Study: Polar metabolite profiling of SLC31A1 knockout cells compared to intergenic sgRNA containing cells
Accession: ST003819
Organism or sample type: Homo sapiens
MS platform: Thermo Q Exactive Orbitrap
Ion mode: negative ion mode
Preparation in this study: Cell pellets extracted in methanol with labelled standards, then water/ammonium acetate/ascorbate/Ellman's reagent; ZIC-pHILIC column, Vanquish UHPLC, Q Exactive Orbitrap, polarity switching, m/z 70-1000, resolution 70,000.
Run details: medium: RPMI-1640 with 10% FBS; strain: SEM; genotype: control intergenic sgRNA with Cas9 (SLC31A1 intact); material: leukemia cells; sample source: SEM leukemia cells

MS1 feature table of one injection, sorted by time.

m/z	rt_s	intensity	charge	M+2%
434.098	483	2.8e5	-	-
311.041	483	2.8e5	-	-
130.009	483	2.6e5	-	-
200.986	483	2.5e5	-	-
211.025	483	2.4e5	-	-
85.029	483	2.3e5	-	-
190.027	483	2.3e5	-	-
241.035	483	2.3e5	-	-
171.041	483	2.0e5	-	-
357.047	483	1.8e5	-	-
105.024	483	1.8e5	-	-
408.067	483	1.7e5	-	-
309.083	484	2.0e6	1	-
359.043	484	1.1e6	-	-
185.969	484	8.3e5	-	-
138.968	484	7.2e5	-	-
173.046	484	6.9e5	-	-
396.971	484	6.8e5	-	-
327.020	484	5.1e5	-	-
422.111	484	5.1e5	-	-
155.035	484	5.1e5	-	-
493.100	484	4.3e5	-	-
285.025	484	3.6e5	-	-
360.064	484	3.6e5	-	-
298.057	484	3.4e5	-	-
433.098	484	3.0e5	-	-
407.083	484	3.0e5	-	-
438.106	484	2.9e5	-	-
159.030	484	2.9e5	-	-
375.074	484	2.7e5	-	-
302.088	484	2.5e5	-	-
190.045	484	2.5e5	-	-
393.104	484	2.4e5	-	-
316.981	484	2.4e5	-	-
228.051	484	2.3e5	-	-
242.067	484	1.8e5	-	-
336.074	485	2.3e6	1	-
333.063	485	1.9e6	-	-
295.067	485	1.3e6	1	-
363.074	485	1.2e6	-	-
437.074	485	1.1e6	1	-
290.069	485	1.0e6	-	-
361.058	485	1.0e6	-	-
273.061	485	8.1e5	-	-
352.069	485	8.0e5	-	-
421.090	485	7.8e5	1	-
86.025	485	7.5e5	-	-
308.079	485	7.0e5	-	-
350.054	485	6.2e5	-	-
243.051	485	5.3e5	-	-
303.036	485	4.9e5	-	-
463.089	485	4.9e5	-	-
360.990	485	4.8e5	-	-
361.069	485	3.3e5	-	-
420.095	485	3.1e5	-	-
123.009	485	3.0e5	-	-
808.123	485	2.9e5	-	-
424.973	485	2.8e5	-	-
380.064	485	2.7e5	-	-
358.083	485	2.7e5	-	-
368.029	485	2.6e5	-	-
318.083	485	2.6e5	-	-
479.085	485	2.4e5	-	-
373.058	485	2.0e5	-	-
132.030	485	1.7e5	-	-
283.013	486	1.9e6	-	-
362.053	486	1.8e6	-	-
272.053	486	4.0e5	-	-
312.001	486	3.6e5	-	-
387.038	486	3.5e5	-	-
465.105	486	3.4e5	-	-
314.088	486	3.3e5	-	-
403.556	486	3.0e5	-	-
108.004	486	2.4e5	-	-
453.105	486	2.4e5	-	-
122.025	486	2.4e5	-	-
451.090	486	2.3e5	-	-
265.002	486	2.2e5	-	-
467.085	486	2.1e5	-	-
391.089	486	1.8e5	-	-
379.069	487	1.3e6	-	-
125.024	487	1.2e6	-	-
407.064	487	1.2e6	-	-
110.025	487	1.1e6	-	-
233.047	487	9.9e5	-	-
367.069	487	6.7e5	-	-
141.019	487	6.3e5	-	-
435.095	487	5.3e5	-	-
391.069	487	5.2e5	-	-
345.064	487	5.0e5	-	-
287.052	487	4.7e5	-	-
230.048	487	4.7e5	-	-
98.025	487	4.5e5	-	-
189.052	487	4.4e5	-	-
409.079	487	4.3e5	-	-
400.056	487	4.1e5	-	-
453.118	487	3.8e5	-	-
151.997	487	3.7e5	-	-
449.074	487	3.6e5	-	-
378.073	487	3.3e5	-	-
